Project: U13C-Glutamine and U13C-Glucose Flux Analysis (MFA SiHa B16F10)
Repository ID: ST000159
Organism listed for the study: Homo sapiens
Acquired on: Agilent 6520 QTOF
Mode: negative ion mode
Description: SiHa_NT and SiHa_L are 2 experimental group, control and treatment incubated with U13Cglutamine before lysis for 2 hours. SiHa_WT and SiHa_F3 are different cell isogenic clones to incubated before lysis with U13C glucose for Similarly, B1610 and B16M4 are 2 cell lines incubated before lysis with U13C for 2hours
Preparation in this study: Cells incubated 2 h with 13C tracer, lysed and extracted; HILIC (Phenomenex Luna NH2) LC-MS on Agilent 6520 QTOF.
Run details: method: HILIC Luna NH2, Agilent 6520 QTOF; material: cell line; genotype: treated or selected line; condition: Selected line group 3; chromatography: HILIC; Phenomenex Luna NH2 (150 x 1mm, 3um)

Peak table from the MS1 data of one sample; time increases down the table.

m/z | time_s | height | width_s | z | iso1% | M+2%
705.989 | 1256 | 2.9e3 | 12 | - | - | -
691.974 | 1256 | 2.3e3 | 5 | - | - | -
176.894 | 1256 | 1.7e3 | 6 | - | - | -
880.023 | 1256 | 1.7e3 | 60 | - | - | -
285.049 | 1256 | 1.6e3 | 7 | - | - | -
198.953 | 1256 | 1.1e3 | 11 | - | - | -
655.791 | 1256 | 1.1e3 | 15 | - | - | -
516.809 | 1259 | 1.1e3 | 9 | - | - | -
550.764 | 1260 | 1.5e3 | 25 | - | - | -
491.801 | 1260 | 1.1e3 | 37 | - | - | -
431.914 | 1262 | 3.3e3 | 23 | - | - | -
469.871 | 1262 | 1.9e3 | 22 | - | - | -
453.897 | 1262 | 1.2e3 | 20 | - | - | -
551.812 | 1262 | 1.1e3 | 24 | - | - | -
295.889 | 1263 | 1.7e3 | 65 | - | - | -
249.019 | 1263 | 1.5e3 | 27 | - | - | -
408.820 | 1263 | 1.3e3 | 12 | - | - | -
270.931 | 1264 | 4.3e3 | 11 | - | - | -
216.018 | 1264 | 2.7e3 | 19 | - | - | -
208.935 | 1264 | 2.4e3 | 104 | - | - | -
174.058 | 1264 | 2.0e3 | 40 | - | - | -
252.868 | 1264 | 1.6e3 | 53 | - | - | -
390.955 | 1264 | 1.5e3 | 27 | - | - | -
190.900 | 1264 | 1.3e3 | 36 | - | - | -
313.991 | 1264 | 1.2e3 | 25 | - | - | -
236.862 | 1265 | 2.0e3 | 40 | - | - | -
176.978 | 1265 | 1.6e3 | 17 | - | - | -
177.033 | 1265 | 1.4e3 | 27 | - | - | -
308.837 | 1266 | 3.4e3 | 96 | - | - | -
330.897 | 1266 | 3.2e3 | 204 | - | - | -
351.949 | 1266 | 1.8e3 | 22 | - | - | -
312.838 | 1266 | 1.6e3 | 54 | - | - | -
390.816 | 1266 | 1.3e3 | 27 | - | - | -
198.956 | 1266 | 1.2e3 | 9 | - | - | -
192.069 | 1266 | 1.2e3 | 30 | - | - | -
175.960 | 1266 | 1.2e3 | 8 | - | - | -
408.826 | 1267 | 1.7e3 | 10 | - | - | -
146.029 | 1267 | 1.1e3 | 12 | - | - | -
273.882 | 1268 | 1.4e3 | 124 | - | - | -
416.266 | 1268 | 1.2e3 | 8 | - | - | -
176.931 | 1269 | 2.8e3 | 22 | - | - | -
595.799 | 1269 | 1.2e3 | 14 | - | - | -
198.953 | 1270 | 1.3e3 | 6 | - | - | -
288.908 | 1270 | 1.3e3 | 26 | - | - | -
390.961 | 1270 | 1.1e3 | 18 | - | - | -
286.912 | 1271 | 2.8e3 | 74 | - | - | -
452.828 | 1271 | 1.4e3 | 25 | - | - | -
191.022 | 1271 | 1.2e3 | 14 | - | - | -
332.867 | 1272 | 1.6e3 | 11 | - | - | -
196.992 | 1272 | 1.1e3 | 26 | - | - | -
356.846 | 1273 | 1.5e3 | 35 | - | - | -
175.956 | 1273 | 1.3e3 | 87 | - | - | -
250.869 | 1273 | 1.2e3 | 7 | - | - | -
348.853 | 1274 | 2.6e3 | 66 | 1 | 28 | -
270.930 | 1275 | 3.9e3 | 16 | - | - | -
368.805 | 1276 | 2.0e3 | 28 | - | - | -
350.856 | 1276 | 2.0e3 | 38 | - | - | -
249.021 | 1276 | 1.2e3 | 13 | - | - | -
208.070 | 1276 | 1.2e3 | 36 | - | - | -
408.829 | 1277 | 1.6e3 | 7 | - | - | -
198.956 | 1277 | 1.2e3 | 11 | - | - | -
486.673 | 1278 | 4.5e3 | 23 | 2 | 68 | -
271.881 | 1278 | 2.4e3 | 54 | - | - | -
408.820 | 1278 | 1.8e3 | 9 | - | - | -
276.929 | 1278 | 1.3e3 | 34 | - | - | -
408.878 | 1278 | 1.1e3 | 10 | - | - | -
344.034 | 1278 | 1.1e3 | 7 | - | - | -
195.907 | 1279 | 2.4e3 | 44 | - | - | -
177.035 | 1279 | 1.5e3 | 35 | - | - | -
314.884 | 1279 | 1.4e3 | 26 | - | - | -
655.797 | 1279 | 1.3e3 | 25 | - | - | -
235.109 | 1279 | 1.1e3 | 25 | - | - | -
248.871 | 1280 | 3.9e3 | 8 | - | - | -
285.049 | 1280 | 1.6e3 | 33 | - | - | -
974.344 | 1281 | 1.5e3 | 27 | 1 | 79 | -
236.862 | 1281 | 1.3e3 | 9 | - | - | -
516.816 | 1281 | 1.2e3 | 5 | - | - | -
596.811 | 1282 | 1.9e3 | 15 | - | - | -
211.915 | 1282 | 1.9e3 | 72 | - | - | -
595.794 | 1282 | 1.4e3 | 18 | - | - | -
250.866 | 1282 | 1.2e3 | 30 | - | - | -
452.823 | 1283 | 1.2e3 | 9 | - | - | -
276.878 | 1284 | 1.7e3 | 8 | - | - | -
543.958 | 1285 | 2.6e3 | 22 | - | - | -
581.931 | 1285 | 1.9e3 | 12 | - | - | -
446.781 | 1285 | 1.3e3 | 27 | - | - | -
134.971 | 1285 | 1.3e3 | 109 | - | - | -
597.891 | 1286 | 2.2e3 | 10 | - | - | -
528.000 | 1287 | 2.2e3 | 23 | - | - | -
443.018 | 1287 | 1.5e3 | 23 | - | - | -
120.040 | 1287 | 1.2e3 | 16 | - | - | -
252.921 | 1287 | 1.2e3 | 33 | - | - | -
408.831 | 1288 | 1.7e3 | 7 | - | - | -
563.943 | 1288 | 1.2e3 | 26 | - | - | -
484.985 | 1288 | 1.2e3 | 19 | - | - | -
586.951 | 1288 | 1.1e3 | 22 | - | - | -
564.953 | 1289 | 2.5e3 | 24 | - | - | -
479.973 | 1289 | 2.1e3 | 24 | - | - | -
581.936 | 1289 | 2.1e3 | 14 | 1 | 30 | -
176.980 | 1289 | 1.4e3 | 30 | - | - | -
448.033 | 1289 | 1.3e3 | 25 | - | - | -
538.801 | 1289 | 1.1e3 | 12 | - | - | -
524.990 | 1289 | 1.1e3 | 22 | - | - | -
275.105 | 1289 | 1.1e3 | 31 | - | - | -
559.938 | 1290 | 4.3e3 | 23 | - | - | -
597.881 | 1290 | 2.1e3 | 13 | - | - | -
230.861 | 1290 | 1.5e3 | 7 | - | - | -
463.995 | 1290 | 1.4e3 | 29 | - | - | -
296.879 | 1290 | 1.2e3 | 24 | - | - | -
390.863 | 1290 | 1.2e3 | 14 | - | - | -
452.829 | 1290 | 1.2e3 | 5 | - | - | -
543.851 | 1290 | 1.1e3 | 20 | - | - | -
602.906 | 1290 | 1.1e3 | 20 | - | - | -
196.905 | 1291 | 4.0e3 | 256 | - | - | -
260.919 | 1291 | 3.1e3 | 119 | - | - | -
254.962 | 1291 | 1.5e3 | 9 | - | - | -
516.822 | 1291 | 1.4e3 | 12 | - | - | -
330.995 | 1291 | 1.2e3 | 45 | - | - | -
469.010 | 1291 | 1.1e3 | 24 | - | - | -
447.032 | 1292 | 3.5e3 | 26 | - | - | -
362.897 | 1292 | 1.5e3 | 50 | - | - | -
176.927 | 1293 | 2.0e3 | 5 | - | - | -
174.061 | 1293 | 1.8e3 | 11 | - | - | -
444.021 | 1293 | 1.3e3 | 24 | - | - | -
551.818 | 1293 | 1.3e3 | 12 | - | - | -
416.270 | 1293 | 1.2e3 | 68 | - | - | -
565.956 | 1293 | 1.2e3 | 12 | 1 | 55 | -
271.879 | 1294 | 1.9e3 | 14 | - | - | -
557.175 | 1294 | 1.7e3 | 10 | 1 | 58 | -
314.888 | 1295 | 1.6e3 | 9 | - | - | -
433.293 | 1295 | 1.3e3 | 31 | - | - | -
235.921 | 1295 | 1.3e3 | 27 | - | - | -
264.007 | 1296 | 1.2e3 | 18 | - | - | -
550.763 | 1298 | 1.5e3 | 40 | - | - | -
621.830 | 1298 | 1.4e3 | 29 | - | - | -
557.172 | 1299 | 1.6e3 | 14 | 2 | 86 | -
350.910 | 1299 | 1.2e3 | 23 | - | - | -
176.894 | 1301 | 1.8e3 | 11 | - | - | -
438.884 | 1301 | 1.2e3 | 19 | - | - | -
285.045 | 1303 | 1.7e3 | 8 | - | - | -
614.783 | 1303 | 1.1e3 | 56 | - | - | -
344.032 | 1303 | 1.1e3 | 39 | - | - | -
254.902 | 1305 | 2.1e3 | 62 | - | - | -
176.923 | 1306 | 2.1e3 | 11 | - | - | -
538.801 | 1306 | 1.1e3 | 15 | - | - | -
350.860 | 1307 | 1.8e3 | 9 | - | - | -
264.009 | 1307 | 1.6e3 | 34 | - | - | -
176.980 | 1307 | 1.6e3 | 33 | - | - | -
195.911 | 1307 | 1.5e3 | 16 | - | - | -
344.090 | 1307 | 1.2e3 | 54 | - | - | -
332.870 | 1308 | 1.5e3 | 11 | - | - | -
177.038 | 1309 | 1.2e3 | 11 | - | - | -
562.838 | 1310 | 1.1e3 | 7 | - | - | -
157.122 | 1310 | 1.1e3 | 129 | - | - | -
459.831 | 1312 | 1.4e3 | 48 | - | - | -
350.914 | 1312 | 1.2e3 | 6 | - | - | -
174.058 | 1313 | 1.8e3 | 95 | - | - | -
312.983 | 1313 | 1.6e3 | 7 | - | - | -
516.821 | 1313 | 1.3e3 | 10 | - | - | -
175.957 | 1315 | 1.2e3 | 40 | - | - | -
355.852 | 1315 | 1.2e3 | 45 | - | - | -
193.903 | 1316 | 1.2e3 | 36 | - | - | -
698.762 | 1316 | 1.2e3 | 58 | - | - | -
254.902 | 1317 | 1.8e3 | 12 | - | - | -
368.802 | 1317 | 1.6e3 | 5 | - | - | -
254.957 | 1317 | 1.6e3 | 26 | - | - | -
177.035 | 1317 | 1.2e3 | 32 | - | - | -
699.790 | 1317 | 1.2e3 | 16 | - | - | -
314.885 | 1318 | 1.6e3 | 15 | - | - | -
98.953 | 1318 | 1.2e3 | 56 | - | - | -
630.793 | 1318 | 1.1e3 | 66 | - | - | -
208.070 | 1319 | 1.3e3 | 266 | - | - | -
554.816 | 1320 | 1.6e3 | 94 | - | - | -
422.862 | 1320 | 1.4e3 | 56 | - | - | -
276.928 | 1321 | 1.7e3 | 37 | - | - | -
253.020 | 1322 | 2.0e3 | 70 | - | - | -
230.861 | 1322 | 1.6e3 | 21 | - | - | -
188.902 | 1323 | 1.7e3 | 38 | - | - | -
516.847 | 1323 | 1.4e3 | 7 | - | - | -
450.778 | 1323 | 1.3e3 | 12 | - | - | -
195.905 | 1323 | 1.2e3 | 14 | - | - | -
312.837 | 1324 | 1.7e3 | 22 | - | - | -
551.699 | 1325 | 2.6e3 | 26 | 2 | 49 | -
271.881 | 1326 | 1.9e3 | 57 | - | - | -
376.851 | 1326 | 1.2e3 | 10 | - | - | -
285.049 | 1327 | 1.5e3 | 46 | - | - | -
254.959 | 1327 | 1.3e3 | 10 | - | - | -
350.857 | 1328 | 1.8e3 | 67 | - | - | -
551.814 | 1328 | 1.7e3 | 25 | - | - | -
198.954 | 1328 | 1.5e3 | 46 | - | - | -
408.825 | 1329 | 2.2e3 | 41 | - | - | -
551.194 | 1330 | 3.0e3 | 27 | - | - | -
314.878 | 1330 | 1.6e3 | 9 | - | - | -
983.003 | 1330 | 1.2e3 | 128 | - | - | -
348.857 | 1331 | 2.8e3 | 70 | 1 | 27 | -
332.866 | 1331 | 1.5e3 | 7 | - | - | -
176.974 | 1331 | 1.2e3 | 13 | - | - | -
556.807 | 1331 | 1.1e3 | 67 | - | - | -
413.861 | 1332 | 4.2e3 | 46 | - | - | -
449.289 | 1332 | 1.2e3 | 62 | - | - | -
368.807 | 1333 | 1.6e3 | 21 | - | - | -
434.971 | 1333 | 1.5e3 | 291 | 1 | 42 | -
538.803 | 1333 | 1.4e3 | 42 | - | - | -
276.927 | 1334 | 1.6e3 | 39 | - | - | -
275.106 | 1334 | 1.2e3 | 23 | - | - | -
376.856 | 1334 | 1.2e3 | 10 | - | - | -
285.098 | 1335 | 1.2e3 | 22 | - | - | -
434.834 | 1335 | 1.1e3 | 21 | - | - | -
413.859 | 1336 | 4.1e3 | 10 | - | - | -
491.802 | 1337 | 1.3e3 | 52 | - | - | -
176.931 | 1338 | 2.1e3 | 31 | - | - | -
356.848 | 1338 | 1.6e3 | 85 | - | - | -
613.785 | 1338 | 1.2e3 | 112 | - | - | -
603.820 | 1338 | 1.1e3 | 12 | - | - | -
373.860 | 1338 | 1.1e3 | 20 | - | - | -
264.008 | 1339 | 1.2e3 | 47 | - | - | -
212.911 | 1341 | 2.9e3 | 78 | - | - | -
276.879 | 1341 | 2.1e3 | 63 | - | - | -
368.803 | 1341 | 1.6e3 | 8 | - | - | -
350.915 | 1341 | 1.3e3 | 11 | - | - | -
390.816 | 1342 | 1.7e3 | 50 | - | - | -
561.816 | 1342 | 1.4e3 | 5 | - | - | -
516.819 | 1342 | 1.4e3 | 13 | - | - | -
438.887 | 1342 | 1.2e3 | 35 | - | - | -
422.864 | 1344 | 1.4e3 | 7 | - | - | -
134.972 | 1344 | 1.2e3 | 112 | - | - | -
330.998 | 1344 | 1.1e3 | 7 | - | - | -
176.926 | 1345 | 2.3e3 | 22 | - | - | -
275.109 | 1345 | 1.1e3 | 10 | - | - | -
408.822 | 1346 | 2.4e3 | 23 | 1 | 23 | 38
443.870 | 1346 | 1.5e3 | 76 | - | - | -
512.798 | 1346 | 1.3e3 | 44 | - | - | -
176.977 | 1346 | 1.2e3 | 10 | - | - | -
195.030 | 1346 | 1.2e3 | 8 | - | - | -
254.957 | 1347 | 1.6e3 | 21 | - | - | -
604.812 | 1347 | 1.6e3 | 60 | - | - | -
267.961 | 1348 | 2.3e3 | 18 | - | - | -
452.825 | 1348 | 1.9e3 | 55 | - | - | -
285.094 | 1348 | 1.1e3 | 14 | - | - | -
195.033 | 1349 | 1.5e3 | 51 | - | - | -
373.866 | 1349 | 1.2e3 | 8 | - | - | -
408.826 | 1350 | 2.3e3 | 38 | - | - | -
368.804 | 1350 | 1.6e3 | 44 | - | - | -
350.910 | 1350 | 1.2e3 | 13 | - | - | -
551.810 | 1351 | 1.4e3 | 9 | - | - | -
614.779 | 1351 | 1.1e3 | 11 | - | - | -
733.764 | 1352 | 1.2e3 | 7 | - | - | -
837.748 | 1353 | 1.1e3 | 51 | - | - | -
459.829 | 1354 | 1.6e3 | 44 | - | - | -
314.879 | 1355 | 2.2e3 | 16 | - | - | -
254.959 | 1355 | 1.3e3 | 6 | - | - | -
176.980 | 1355 | 1.2e3 | 15 | - | - | -
702.797 | 1355 | 1.2e3 | 63 | - | - | -
598.822 | 1356 | 1.5e3 | 90 | - | - | -
296.880 | 1356 | 1.3e3 | 21 | - | - | -
308.836 | 1357 | 2.0e3 | 23 | - | - | -
198.955 | 1357 | 1.4e3 | 28 | - | - | -
285.098 | 1357 | 1.2e3 | 31 | - | - | -
230.861 | 1358 | 1.2e3 | 15 | - | - | -
195.029 | 1358 | 1.2e3 | 14 | - | - | -
381.905 | 1359 | 2.1e3 | 218 | - | - | -
176.975 | 1359 | 1.1e3 | 7 | - | - | -
516.823 | 1360 | 1.5e3 | 11 | - | - | -
603.816 | 1360 | 1.1e3 | 21 | - | - | -
296.884 | 1360 | 1.1e3 | 16 | - | - | -
545.845 | 1360 | 1.1e3 | 12 | - | - | -
312.838 | 1362 | 1.7e3 | 31 | - | - | -
358.879 | 1362 | 1.5e3 | 90 | - | - | -
331.843 | 1362 | 1.2e3 | 13 | - | - | -
736.765 | 1364 | 1.2e3 | 74 | - | - | -
691.978 | 1365 | 1.9e3 | 6 | - | - | -
320.886 | 1365 | 1.8e3 | 212 | - | - | -
390.813 | 1365 | 1.6e3 | 9 | - | - | -
254.954 | 1365 | 1.3e3 | 11 | - | - | -
276.881 | 1366 | 1.9e3 | 17 | - | - | -
551.816 | 1366 | 1.3e3 | 8 | - | - | -
356.844 | 1366 | 1.2e3 | 9 | - | - | -
433.828 | 1366 | 1.1e3 | 25 | - | - | -
248.869 | 1367 | 1.7e3 | 36 | - | - | -
332.874 | 1367 | 1.6e3 | 18 | - | - | -
484.879 | 1367 | 1.4e3 | 180 | - | - | -
392.846 | 1368 | 1.2e3 | 21 | - | - | -
379.909 | 1369 | 3.1e3 | 290 | - | - | -
308.079 | 1369 | 2.1e3 | 82 | - | - | -
452.823 | 1369 | 1.9e3 | 15 | 1 | 35 | -
254.958 | 1370 | 1.5e3 | 12 | - | - | -
512.794 | 1370 | 1.2e3 | 11 | - | - | -
390.817 | 1371 | 2.0e3 | 62 | - | - | -
438.881 | 1371 | 1.3e3 | 30 | - | - | -
275.105 | 1371 | 1.2e3 | 51 | - | - | -
356.847 | 1372 | 1.3e3 | 27 | - | - | -
208.934 | 1372 | 1.3e3 | 39 | - | - | -
486.801 | 1372 | 1.3e3 | 50 | - | - | -
623.822 | 1373 | 2.0e3 | 224 | - | - | -
865.739 | 1373 | 1.1e3 | 28 | - | - | -
452.827 | 1374 | 1.7e3 | 7 | - | - | -
664.781 | 1374 | 1.4e3 | 135 | - | - | -
561.822 | 1375 | 1.7e3 | 56 | - | - | -
450.782 | 1375 | 1.5e3 | 20 | - | - | -
417.873 | 1375 | 1.2e3 | 98 | - | - | -
296.882 | 1376 | 1.2e3 | 16 | - | - | -
254.905 | 1377 | 2.4e3 | 82 | - | - | -
726.790 | 1377 | 1.3e3 | 56 | - | - | -
576.820 | 1377 | 1.2e3 | 113 | - | - | -
362.896 | 1378 | 1.7e3 | 136 | 1 | 38 | -
545.846 | 1378 | 1.2e3 | 56 | - | - | -
340.895 | 1379 | 2.1e3 | 293 | - | - | -
422.862 | 1379 | 1.6e3 | 140 | - | - | -
176.046 | 1380 | 2.2e3 | 36 | - | - | -
276.928 | 1380 | 1.6e3 | 16 | - | - | -
286.912 | 1380 | 1.4e3 | 76 | - | - | -
272.088 | 1380 | 1.1e3 | 21 | - | - | -
659.788 | 1380 | 1.1e3 | 62 | - | - | -
620.822 | 1380 | 1.1e3 | 7 | - | - | -
176.932 | 1381 | 2.0e3 | 15 | - | - | -
516.819 | 1381 | 1.5e3 | 6 | - | - | -
443.868 | 1381 | 1.2e3 | 51 | - | - | -
271.881 | 1382 | 1.6e3 | 32 | - | - | -
308.840 | 1382 | 1.6e3 | 28 | - | - | -
702.797 | 1382 | 1.3e3 | 105 | - | - | -
605.812 | 1382 | 1.1e3 | 143 | - | - | -
312.836 | 1383 | 1.9e3 | 7 | - | - | -
882.746 | 1383 | 1.2e3 | 220 | - | - | -
521.846 | 1384 | 1.6e3 | 131 | - | - | -
345.012 | 1384 | 1.1e3 | 21 | - | - | -
442.870 | 1385 | 4.3e3 | 336 | - | - | -
622.822 | 1385 | 3.8e3 | 261 | - | - | -
502.837 | 1385 | 3.2e3 | 314 | - | - | -
621.825 | 1385 | 2.6e3 | 185 | - | - | -
253.022 | 1385 | 2.2e3 | 28 | - | - | -
512.801 | 1385 | 1.4e3 | 45 | - | - | -
538.803 | 1385 | 1.3e3 | 40 | - | - | -
434.839 | 1385 | 1.2e3 | 10 | - | - | -
196.993 | 1386 | 1.2e3 | 139 | - | - | -
264.010 | 1386 | 1.1e3 | 23 | - | - | -
174.059 | 1387 | 1.7e3 | 10 | - | - | -
544.845 | 1388 | 2.8e3 | 138 | - | - | -
176.043 | 1388 | 2.2e3 | 11 | - | - | -
543.848 | 1388 | 1.6e3 | 128 | - | - | -
382.903 | 1388 | 1.4e3 | 73 | - | - | -
942.716 | 1388 | 1.2e3 | 46 | - | - | -
778.774 | 1389 | 1.3e3 | 70 | - | - | -
285.095 | 1389 | 1.1e3 | 13 | - | - | -
317.892 | 1390 | 2.4e3 | 317 | - | - | -
276.926 | 1391 | 1.5e3 | 8 | - | - | -
235.919 | 1391 | 1.1e3 | 17 | - | - | -
176.934 | 1392 | 1.8e3 | 8 | - | - | -
174.058 | 1392 | 1.8e3 | 27 | - | - | -
863.742 | 1392 | 1.3e3 | 200 | - | - | -
503.836 | 1392 | 1.3e3 | 77 | - | - | -
275.881 | 1393 | 2.5e3 | 144 | - | - | -
562.834 | 1393 | 1.5e3 | 47 | - | - | -
501.839 | 1394 | 4.5e3 | 312 | - | - | -
374.855 | 1394 | 3.1e3 | 188 | - | - | -
368.805 | 1395 | 1.4e3 | 55 | - | - | -
806.986 | 1395 | 1.3e3 | 26 | - | - | -
681.792 | 1396 | 2.9e3 | 287 | - | - | -
616.778 | 1396 | 1.1e3 | 38 | - | - | -
314.882 | 1397 | 2.2e3 | 54 | - | - | -
350.908 | 1397 | 1.2e3 | 11 | - | - | -
522.844 | 1398 | 1.1e3 | 40 | - | - | -
760.767 | 1399 | 3.9e3 | 275 | - | - | -
339.897 | 1399 | 3.8e3 | 330 | - | - | -
208.935 | 1399 | 1.1e3 | 92 | - | - | -
356.852 | 1399 | 1.1e3 | 15 | - | - | -
348.858 | 1400 | 2.9e3 | 182 | - | - | -
604.812 | 1400 | 1.8e3 | 173 | - | - | -
177.037 | 1400 | 1.2e3 | 39 | - | - | -
361.901 | 1401 | 1.2e3 | 19 | - | - | -
390.861 | 1401 | 1.1e3 | 8 | - | - | -
554.817 | 1402 | 2.0e3 | 92 | - | - | -
254.960 | 1402 | 1.5e3 | 12 | - | - | -
512.799 | 1402 | 1.3e3 | 48 | - | - | -
640.782 | 1403 | 2.4e3 | 118 | - | - | -
516.826 | 1403 | 1.7e3 | 38 | - | - | -
559.808 | 1404 | 1.7e3 | 242 | - | - | -
254.956 | 1404 | 1.4e3 | 11 | - | - | -
717.761 | 1404 | 1.2e3 | 55 | - | - | -
116.928 | 1404 | 1.1e3 | 111 | - | - | -
537.806 | 1405 | 2.1e3 | 164 | - | - | -
176.931 | 1405 | 2.0e3 | 27 | - | - | -
597.822 | 1405 | 1.9e3 | 122 | - | - | -
562.841 | 1405 | 1.4e3 | 12 | - | - | -
761.767 | 1406 | 2.2e3 | 284 | - | - | -
942.716 | 1407 | 1.3e3 | 213 | - | - | -
285.096 | 1407 | 1.2e3 | 43 | - | - | -
332.878 | 1408 | 2.0e3 | 46 | - | - | -
603.814 | 1408 | 1.6e3 | 87 | - | - | -
350.916 | 1408 | 1.1e3 | 14 | - | - | -
330.848 | 1409 | 4.5e3 | 303 | - | - | -
699.796 | 1409 | 2.2e3 | 274 | - | - | -
314.884 | 1409 | 2.1e3 | 7 | - | - | -
438.883 | 1409 | 1.5e3 | 57 | - | - | -
725.787 | 1410 | 1.1e3 | 26 | - | - | -
550.766 | 1412 | 1.9e3 | 117 | - | - | -
659.791 | 1413 | 1.2e3 | 105 | - | - | -
176.935 | 1414 | 2.4e3 | 12 | - | - | -
803.772 | 1414 | 1.1e3 | 90 | - | - | -
271.880 | 1415 | 1.3e3 | 28 | - | - | -
356.848 | 1415 | 1.2e3 | 26 | - | - | -
